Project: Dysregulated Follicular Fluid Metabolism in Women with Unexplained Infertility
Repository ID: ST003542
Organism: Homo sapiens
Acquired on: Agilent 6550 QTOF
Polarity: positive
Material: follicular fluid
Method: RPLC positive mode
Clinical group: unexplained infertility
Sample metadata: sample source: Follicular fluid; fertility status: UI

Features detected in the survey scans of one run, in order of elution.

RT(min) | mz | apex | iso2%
4.26 | 160.0958 | 2.1e3 | -
4.26 | 235.0951 | 1.6e3 | -
4.26 | 223.0622 | 1.3e3 | -
4.26 | 345.1544 | 1.2e3 | -
4.26 | 171.0998 | 9.6e2 | -
4.26 | 157.0645 | 8.9e2 | -
4.26 | 290.1929 | 8.4e2 | -
4.26 | 347.1528 | 7.4e2 | -
4.26 | 156.1376 | 7.0e2 | -
4.26 | 285.1253 | 6.5e2 | -
4.26 | 199.1310 | 5.8e2 | -
4.26 | 255.1582 | 5.7e2 | -
4.26 | 140.9858 | 5.5e2 | -
4.26 | 251.0900 | 5.5e2 | -
4.26 | 287.1156 | 4.5e2 | -
4.26 | 115.0384 | 4.2e2 | -
4.30 | 152.0542 | 2.8e3 | -
4.30 | 105.0362 | 2.1e3 | -
4.30 | 210.1130 | 1.5e3 | -
4.30 | 275.1085 | 1.0e3 | -
4.30 | 134.0611 | 9.6e2 | -
4.30 | 168.0657 | 9.4e2 | -
4.30 | 162.0527 | 7.1e2 | -
4.30 | 346.1565 | 5.4e2 | -
4.30 | 204.1038 | 4.8e2 | -
4.30 | 282.0813 | 4.2e2 | -
4.35 | 215.1245 | 2.8e3 | -
4.35 | 287.1617 | 2.0e3 | -
4.35 | 240.1545 | 1.6e3 | -
4.35 | 252.1428 | 1.4e3 | -
4.35 | 120.0885 | 1.3e3 | -
4.35 | 211.0456 | 8.2e2 | -
4.35 | 316.2327 | 7.0e2 | -
4.35 | 253.1044 | 6.6e2 | -
4.35 | 148.0944 | 6.1e2 | -
4.35 | 420.6570 | 3.5e2 | -
4.41 | 208.1322 | 6.5e3 | -
4.41 | 143.1062 | 8.4e2 | -
4.41 | 152.1075 | 7.9e2 | -
4.41 | 274.1631 | 7.2e2 | -
4.41 | 256.1738 | 5.3e2 | -
4.41 | 536.5727 | 5.2e2 | -
4.41 | 198.1478 | 4.5e2 | -
4.41 | 139.9869 | 4.2e2 | -
4.46 | 281.1034 | 4.7e3 | -
4.46 | 128.1062 | 3.5e3 | -
4.46 | 229.1030 | 3.4e3 | -
4.46 | 110.0604 | 2.7e3 | -
4.46 | 283.1013 | 1.8e3 | -
4.46 | 180.0194 | 1.4e3 | -
4.46 | 197.1167 | 1.3e3 | -
4.46 | 336.2493 | 1.1e3 | -
4.46 | 358.2673 | 1.0e3 | -
4.46 | 286.1639 | 9.8e2 | -
4.46 | 253.1054 | 8.3e2 | -
4.46 | 216.1580 | 8.3e2 | -
4.46 | 316.1752 | 7.7e2 | -
4.46 | 157.0672 | 6.8e2 | -
4.46 | 172.1324 | 5.8e2 | -
4.46 | 239.0513 | 5.7e2 | -
4.51 | 152.0687 | 2.9e3 | -
4.51 | 181.0838 | 2.3e3 | -
4.51 | 243.0824 | 1.3e3 | -
4.51 | 253.1420 | 1.3e3 | -
4.51 | 140.0543 | 9.5e2 | -
4.51 | 222.0302 | 9.5e2 | -
4.51 | 149.1314 | 8.4e2 | -
4.51 | 103.0382 | 6.0e2 | -
4.51 | 376.8966 | 5.8e2 | -
4.51 | 258.8152 | 5.2e2 | -
4.51 | 190.9300 | 5.1e2 | -
4.57 | 135.0442 | 5.5e3 | -
4.57 | 170.1167 | 2.8e3 | -
4.57 | 101.0590 | 2.7e3 | -
4.57 | 257.0563 | 2.1e3 | -
4.57 | 225.1109 | 1.2e3 | -
4.57 | 196.1310 | 7.4e2 | -
4.57 | 162.0595 | 6.4e2 | -
4.57 | 222.1487 | 5.3e2 | -
4.57 | 174.0563 | 5.2e2 | -
4.62 | 116.1064 | 3.0e3 | -
4.62 | 276.1786 | 2.5e3 | -
4.62 | 243.1180 | 2.1e3 | -
4.62 | 302.1142 | 1.7e3 | -
4.62 | 146.0643 | 1.2e3 | -
4.62 | 274.1964 | 1.1e3 | -
4.62 | 233.0787 | 7.8e2 | -
4.62 | 141.1261 | 6.2e2 | -
4.62 | 124.1185 | 6.2e2 | -
4.62 | 130.1219 | 5.2e2 | -
4.62 | 318.1887 | 5.2e2 | -
4.68 | 127.0732 | 2.6e3 | -
4.68 | 131.0511 | 2.0e3 | -
4.68 | 351.2826 | 1.9e3 | -
4.68 | 173.0781 | 1.7e3 | -
4.68 | 123.0437 | 1.6e3 | -
4.68 | 251.1988 | 1.6e3 | -
4.68 | 222.1120 | 1.5e3 | -
4.68 | 284.2047 | 1.1e3 | -
4.68 | 334.2204 | 1.0e3 | -
4.68 | 100.1118 | 9.4e2 | -
4.68 | 199.1679 | 7.9e2 | -
4.68 | 168.1370 | 6.5e2 | -
4.68 | 252.1072 | 6.3e2 | -
4.68 | 304.2061 | 5.9e2 | -
4.74 | 363.2143 | 7.0e3 | -
4.74 | 151.0754 | 4.4e3 | -
4.74 | 125.0596 | 2.9e3 | -
4.74 | 147.0447 | 2.3e3 | -
4.74 | 171.1122 | 2.2e3 | -
4.74 | 404.2621 | 1.7e3 | -
4.74 | 224.1340 | 1.6e3 | -
4.74 | 298.2205 | 1.5e3 | -
4.74 | 360.2373 | 1.3e3 | -
4.74 | 288.1751 | 9.7e2 | -
4.74 | 136.0465 | 9.3e2 | -
4.74 | 211.0921 | 9.0e2 | -
4.74 | 408.2700 | 9.0e2 | -
4.74 | 257.0964 | 7.7e2 | -
4.74 | 426.6737 | 7.6e2 | -
4.74 | 120.0495 | 6.4e2 | -
4.74 | 295.1535 | 6.0e2 | -
4.80 | 111.0800 | 6.2e3 | -
4.80 | 446.2356 | 3.3e3 | -
4.80 | 109.0750 | 3.0e3 | -
4.80 | 301.1167 | 2.0e3 | -
4.80 | 363.1606 | 2.0e3 | -
4.80 | 161.0597 | 1.8e3 | -
4.80 | 213.1083 | 1.1e3 | -
4.80 | 297.1669 | 9.5e2 | -
4.80 | 280.1527 | 9.3e2 | -
4.80 | 320.2410 | 9.3e2 | -
4.80 | 190.8467 | 7.7e2 | -
4.80 | 338.1508 | 7.0e2 | -
4.80 | 542.5894 | 6.6e2 | -
4.80 | 299.1101 | 6.2e2 | -
4.80 | 248.8052 | 6.1e2 | -
4.80 | 155.0454 | 5.1e2 | -
4.80 | 252.7996 | 4.1e2 | -
4.86 | 259.1501 | 4.4e3 | -
4.86 | 271.1667 | 3.8e3 | -
4.86 | 145.0647 | 3.6e3 | -
4.86 | 153.0898 | 2.9e3 | -
4.86 | 290.2125 | 2.1e3 | -
4.86 | 225.1473 | 2.0e3 | -
4.86 | 222.1709 | 1.8e3 | -
4.86 | 290.1835 | 1.5e3 | -
4.86 | 348.2342 | 1.4e3 | -
4.86 | 150.0916 | 1.2e3 | -
4.86 | 164.1067 | 1.1e3 | -
4.86 | 165.0530 | 1.1e3 | -
4.86 | 482.6344 | 6.2e2 | -
4.86 | 196.8635 | 5.3e2 | -
4.91 | 143.1171 | 7.2e3 | -
4.91 | 163.0742 | 7.0e3 | -
4.91 | 141.0900 | 4.7e3 | -
4.91 | 273.1286 | 4.1e3 | -
4.91 | 165.0891 | 4.1e3 | -
4.91 | 131.0845 | 3.8e3 | 64
4.91 | 344.2047 | 1.7e3 | -
4.91 | 257.1351 | 1.6e3 | -
4.91 | 315.1327 | 1.6e3 | -
4.91 | 347.1593 | 1.2e3 | -
4.91 | 199.1322 | 1.0e3 | -
4.91 | 122.9568 | 1.0e3 | -
4.91 | 285.1806 | 8.4e2 | -
4.91 | 271.1150 | 5.9e2 | -
5.00 | 167.1059 | 6.8e3 | -
5.00 | 223.0950 | 6.2e3 | -
5.00 | 314.1584 | 5.1e3 | -
5.00 | 296.1839 | 4.8e3 | -
5.00 | 227.1268 | 3.4e3 | -
5.00 | 365.2290 | 1.7e3 | -
5.00 | 374.2533 | 1.4e3 | -
5.00 | 331.2243 | 1.4e3 | -
5.00 | 221.1522 | 1.3e3 | -
5.00 | 178.0875 | 1.2e3 | -
5.00 | 301.1762 | 1.2e3 | -
5.00 | 333.1997 | 1.1e3 | -
5.00 | 155.1422 | 1.1e3 | -
5.00 | 166.0874 | 1.1e3 | -
5.00 | 359.2175 | 1.1e3 | -
5.00 | 103.0748 | 9.7e2 | -
5.00 | 112.0821 | 8.4e2 | -
5.00 | 232.1886 | 8.2e2 | -
5.00 | 281.1363 | 7.1e2 | -
5.00 | 247.0912 | 5.3e2 | -
5.07 | 155.1055 | 4.7e3 | -
5.07 | 179.0676 | 4.0e3 | -
5.07 | 177.0891 | 3.7e3 | -
5.07 | 159.0296 | 2.6e3 | -
5.07 | 139.0743 | 2.4e3 | -
5.07 | 287.1439 | 1.9e3 | -
5.07 | 286.0943 | 1.6e3 | -
5.07 | 151.1472 | 1.6e3 | -
5.07 | 211.1320 | 1.5e3 | -
5.07 | 390.2457 | 1.4e3 | -
5.07 | 313.2131 | 1.4e3 | -
5.07 | 116.0600 | 1.1e3 | -
5.07 | 436.3394 | 7.8e2 | -
